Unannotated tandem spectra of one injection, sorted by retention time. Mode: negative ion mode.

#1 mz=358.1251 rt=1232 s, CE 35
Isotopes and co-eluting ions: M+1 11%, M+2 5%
**dominant (over 50%)** 314.210	340.126
**major (20 to 50%)** 128.019	229.113
**minor (5 to 20%)** 211.104	185.102	280.205	145.059	236.187
**trace (up to 5%)** 322.135	300.087

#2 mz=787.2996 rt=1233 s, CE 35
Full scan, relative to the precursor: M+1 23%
**dominant (over 50%)** 658.311	462.399
**major (20 to 50%)** 667.350	689.255	560.175
**minor (5 to 20%)** 431.081	671.457	769.353	538.461
**trace (up to 5%)** 478.372	440.410	659.219	333.225	311.354

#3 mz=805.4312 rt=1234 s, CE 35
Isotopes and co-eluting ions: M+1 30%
**dominant (over 50%)** 787.511	281.145	788.410	540.406
**major (20 to 50%)** 449.289	523.196	412.346	409.367	677.263	405.373
**minor (5 to 20%)** 263.188	282.231	541.367	744.529	450.201	660.530	678.575	789.514	743.544	394.311	410.338	524.296	580.226	264.099	242.149	246.203
**trace (up to 5%)** 562.588	537.430	461.486	598.474	391.240	396.390	406.351	661.673	659.604	479.496

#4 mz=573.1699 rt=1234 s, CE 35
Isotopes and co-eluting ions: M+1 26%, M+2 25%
**dominant (over 50%)** 537.216

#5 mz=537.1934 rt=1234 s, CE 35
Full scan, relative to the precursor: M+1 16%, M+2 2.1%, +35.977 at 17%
**dominant (over 50%)** 436.174	437.163
**minor (5 to 20%)** 346.005	345.002	376.345	377.403	501.958
**trace (up to 5%)** 520.151	492.094	418.242	220.064	419.194	448.216

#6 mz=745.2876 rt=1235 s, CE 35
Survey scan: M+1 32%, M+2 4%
**dominant (over 50%)** 454.107	274.212
**major (20 to 50%)** 655.042	644.127
**minor (5 to 20%)** 256.241	727.411	614.336	699.173	510.154	707.320	470.443	300.159	554.472	542.128
**trace (up to 5%)** 626.061	701.633	290.022

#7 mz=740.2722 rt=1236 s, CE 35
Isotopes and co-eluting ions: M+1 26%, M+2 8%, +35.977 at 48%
**dominant (over 50%)** 639.263
**minor (5 to 20%)** 579.348	621.385

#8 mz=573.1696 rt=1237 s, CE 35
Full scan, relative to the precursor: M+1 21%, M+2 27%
**dominant (over 50%)** 537.191
**trace (up to 5%)** 527.051

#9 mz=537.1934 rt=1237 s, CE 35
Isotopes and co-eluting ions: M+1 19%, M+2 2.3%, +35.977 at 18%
**dominant (over 50%)** 437.159	436.211
**minor (5 to 20%)** 346.158	344.927	377.370	419.192	220.057
**trace (up to 5%)** 418.139	220.976	326.999	502.002	491.874

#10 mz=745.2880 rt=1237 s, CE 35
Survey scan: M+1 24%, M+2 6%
**dominant (over 50%)** 454.292	274.275
**minor (5 to 20%)** 709.094	643.378	290.147	699.170	653.176	727.298	256.186	462.472	685.412	608.523	517.561	470.227	510.236	396.191	486.134	613.884	632.225
**trace (up to 5%)** 627.874	614.561	214.147

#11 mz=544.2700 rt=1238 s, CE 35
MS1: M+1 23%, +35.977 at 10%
**dominant (over 50%)** 527.444	415.377
**major (20 to 50%)** 397.339	241.211
**minor (5 to 20%)** 526.429	370.324	502.319	284.156	508.212	353.382	500.291
**trace (up to 5%)** 498.062	398.374	259.299	265.186	428.206	223.173

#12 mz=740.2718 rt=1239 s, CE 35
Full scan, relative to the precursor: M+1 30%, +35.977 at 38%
**dominant (over 50%)** 639.255
**minor (5 to 20%)** 579.316	621.290

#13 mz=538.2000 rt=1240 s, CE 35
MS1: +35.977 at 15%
**dominant (over 50%)** 436.164	437.251
**minor (5 to 20%)** 345.023	346.043	447.942
**trace (up to 5%)** 219.978	418.060	446.925	491.954

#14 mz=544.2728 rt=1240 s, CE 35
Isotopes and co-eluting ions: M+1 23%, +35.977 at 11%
**dominant (over 50%)** 527.419	415.431
**major (20 to 50%)** 370.289	241.149	397.368
**minor (5 to 20%)** 526.339	284.209	180.110	502.417	398.402	353.350	508.160	509.387
**trace (up to 5%)** 380.363	259.217	498.043

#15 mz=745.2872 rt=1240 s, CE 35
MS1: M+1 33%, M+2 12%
**dominant (over 50%)** 454.214	274.185
**major (20 to 50%)** 470.246
**minor (5 to 20%)** 727.273	709.374	256.256	698.974	614.256	660.174	290.006	728.470
**trace (up to 5%)** 279.292	611.070	665.003	521.518	572.582	350.282

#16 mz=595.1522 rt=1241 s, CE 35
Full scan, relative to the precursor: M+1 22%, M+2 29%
**dominant (over 50%)** 494.214
**minor (5 to 20%)** 434.010	398.182	536.987	436.463
**trace (up to 5%)** 445.217	557.719	479.200

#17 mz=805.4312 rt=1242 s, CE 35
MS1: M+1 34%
**dominant (over 50%)** 787.540	281.227	540.433	449.341
**major (20 to 50%)** 523.400	405.325	412.427	409.385	788.494	677.538
**minor (5 to 20%)** 660.623	263.306	497.136	761.650	394.369	264.174	744.464	767.144	563.342	246.177	241.995	555.390	602.459	477.836	396.305	431.467	676.435	659.332	743.812	581.182
**trace (up to 5%)** 758.786	601.100	522.608	760.238	599.599	391.128

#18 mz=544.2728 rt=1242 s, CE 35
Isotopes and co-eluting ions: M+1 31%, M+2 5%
**dominant (over 50%)** 527.444	415.302
**major (20 to 50%)** 241.200	397.389	526.426
**minor (5 to 20%)** 284.166	370.303	353.366	502.326	508.001	398.302
**trace (up to 5%)** 497.855	196.980

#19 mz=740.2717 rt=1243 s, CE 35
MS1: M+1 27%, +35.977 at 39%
**dominant (over 50%)** 639.331
**minor (5 to 20%)** 579.349	621.258

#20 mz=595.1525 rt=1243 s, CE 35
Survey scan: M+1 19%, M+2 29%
**dominant (over 50%)** 494.112
**minor (5 to 20%)** 398.224	434.205	537.219	559.028
**trace (up to 5%)** 576.734	436.268	476.857	536.600	463.295

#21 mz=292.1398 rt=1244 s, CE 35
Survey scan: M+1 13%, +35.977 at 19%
**dominant (over 50%)** 244.146
**major (20 to 50%)** 202.047
**minor (5 to 20%)** 232.176	242.047	130.080	248.222	214.082	160.939	144.125	146.977
**trace (up to 5%)** 101.031	219.886	274.211	164.098

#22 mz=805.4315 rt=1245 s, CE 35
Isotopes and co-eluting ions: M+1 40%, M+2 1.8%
**dominant (over 50%)** 787.422	281.294
**major (20 to 50%)** 523.433	540.352	409.316	449.138	412.364	677.452
**minor (5 to 20%)** 405.388	744.651	788.567	660.608	264.169	246.238	602.186	242.138	676.365	743.636	659.112	396.446	721.027	541.489
**trace (up to 5%)** 391.258	496.299	624.514	304.321	633.550	704.663	579.611	567.553	524.428	461.359	518.672	615.502	769.716	550.509

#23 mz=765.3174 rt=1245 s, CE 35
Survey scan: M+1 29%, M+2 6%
**dominant (over 50%)** 667.529	538.296
**major (20 to 50%)** 340.281
**minor (5 to 20%)** 322.331	508.396	226.268	428.428	748.207	729.008	323.372	719.242	520.136
**trace (up to 5%)** 311.226	398.077

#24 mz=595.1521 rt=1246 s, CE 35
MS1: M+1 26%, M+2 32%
**dominant (over 50%)** 494.200
**minor (5 to 20%)** 433.971	398.157	537.205	559.263
**trace (up to 5%)** 577.093	436.165

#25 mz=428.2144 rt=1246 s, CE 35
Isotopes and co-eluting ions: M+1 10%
**dominant (over 50%)** 201.125	171.042
**major (20 to 50%)** 398.313	226.221
**minor (5 to 20%)** 341.213	370.347	410.120	392.214
**trace (up to 5%)** 259.248	384.398	367.781	411.129	371.281

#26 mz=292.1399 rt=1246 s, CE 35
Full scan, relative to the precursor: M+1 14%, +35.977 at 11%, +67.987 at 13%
**dominant (over 50%)** 244.177
**major (20 to 50%)** 202.120
**minor (5 to 20%)** 144.105	130.006	242.216	232.122	248.219	214.095	160.996	100.910
**trace (up to 5%)** 274.245	220.081	247.119	146.946	224.058	172.005

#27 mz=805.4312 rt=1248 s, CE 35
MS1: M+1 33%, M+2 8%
**dominant (over 50%)** 281.296	787.383	540.438
**major (20 to 50%)** 523.420	412.403	788.473	409.376	264.117	743.625
**minor (5 to 20%)** 405.357	449.096	700.684	479.368	263.221	304.042	673.961	745.623	769.258	602.581	660.528	396.346	581.692	633.418	522.346	450.155	391.343	236.254	759.104	534.457	505.236	744.741	676.323	677.607	395.397	394.353	242.283

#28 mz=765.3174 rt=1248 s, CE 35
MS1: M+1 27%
**dominant (over 50%)** 667.483	538.448
**major (20 to 50%)** 340.247	508.371
**minor (5 to 20%)** 322.311	428.247	729.172	226.084
**trace (up to 5%)** 748.293	440.262	256.251

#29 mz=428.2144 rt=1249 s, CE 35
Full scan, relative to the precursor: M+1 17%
**dominant (over 50%)** 201.163
**major (20 to 50%)** 398.340	170.966	226.135
**minor (5 to 20%)** 341.203	410.440	281.187	411.372	299.184	392.170
**trace (up to 5%)** 370.101

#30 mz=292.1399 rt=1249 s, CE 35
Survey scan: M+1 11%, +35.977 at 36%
**dominant (over 50%)** 244.183	201.971
**major (20 to 50%)** 248.208	144.116
**minor (5 to 20%)** 242.136	274.001	130.027	164.062	232.183	147.113	256.126	214.161
**trace (up to 5%)** 100.984	219.878	172.093	245.916

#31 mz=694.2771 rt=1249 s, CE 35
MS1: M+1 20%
**dominant (over 50%)** 288.162
**minor (5 to 20%)** 676.348	664.459	675.009
**trace (up to 5%)** 648.089	390.170

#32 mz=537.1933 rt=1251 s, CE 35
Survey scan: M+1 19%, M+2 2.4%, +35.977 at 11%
**dominant (over 50%)** 436.187
**minor (5 to 20%)** 344.994	219.974	447.038	418.227
**trace (up to 5%)** 226.063	376.332

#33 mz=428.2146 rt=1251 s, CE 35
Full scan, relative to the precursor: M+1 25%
**dominant (over 50%)** 201.124
**major (20 to 50%)** 171.054	398.331	226.159
**minor (5 to 20%)** 410.218	382.084	341.294
**trace (up to 5%)** 360.182	391.945	384.403	367.312	259.325	299.182	389.962	411.319

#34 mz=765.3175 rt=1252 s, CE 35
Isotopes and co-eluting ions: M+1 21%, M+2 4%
**dominant (over 50%)** 667.494	538.337
**major (20 to 50%)** 340.282
**minor (5 to 20%)** 226.218	653.152	428.312	508.172
**trace (up to 5%)** 322.359	592.161	707.157

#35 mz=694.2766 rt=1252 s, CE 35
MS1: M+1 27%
**dominant (over 50%)** 288.224
**minor (5 to 20%)** 676.254
**trace (up to 5%)** 664.383

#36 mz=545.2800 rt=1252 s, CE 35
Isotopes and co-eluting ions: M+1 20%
**dominant (over 50%)** 527.350	415.331
**major (20 to 50%)** 241.181	528.400	526.454
**minor (5 to 20%)** 397.261	416.412	398.301	370.252	502.362	284.173	371.307
**trace (up to 5%)** 197.226	509.202	285.242	242.224

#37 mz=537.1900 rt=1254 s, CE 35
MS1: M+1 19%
**dominant (over 50%)** 436.161
**major (20 to 50%)** 344.908
**minor (5 to 20%)** 219.954	446.991	226.003

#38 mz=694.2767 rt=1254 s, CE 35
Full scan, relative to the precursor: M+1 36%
**dominant (over 50%)** 288.218
**minor (5 to 20%)** 676.404
**trace (up to 5%)** 648.137	437.130	604.426

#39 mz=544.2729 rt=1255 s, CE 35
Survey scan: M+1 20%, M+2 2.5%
**dominant (over 50%)** 527.382	415.292
**major (20 to 50%)** 528.286	397.250	241.182	416.418	370.260
**minor (5 to 20%)** 398.282	526.429	502.423	284.259	242.263	509.401	353.293
**trace (up to 5%)** 503.353	380.236

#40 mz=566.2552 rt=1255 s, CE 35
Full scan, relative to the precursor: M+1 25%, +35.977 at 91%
**dominant (over 50%)** 437.285
**major (20 to 50%)** 524.331
**minor (5 to 20%)** 549.345	395.276	392.401	420.205	548.216
**trace (up to 5%)** 530.308	519.979

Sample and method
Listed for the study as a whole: food metagenome, blank sample
Acquired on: LTQ-FT (Thermo Fisher Scientific)
Run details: food: Cheese (Parmesan); organism: food metagenome
Title: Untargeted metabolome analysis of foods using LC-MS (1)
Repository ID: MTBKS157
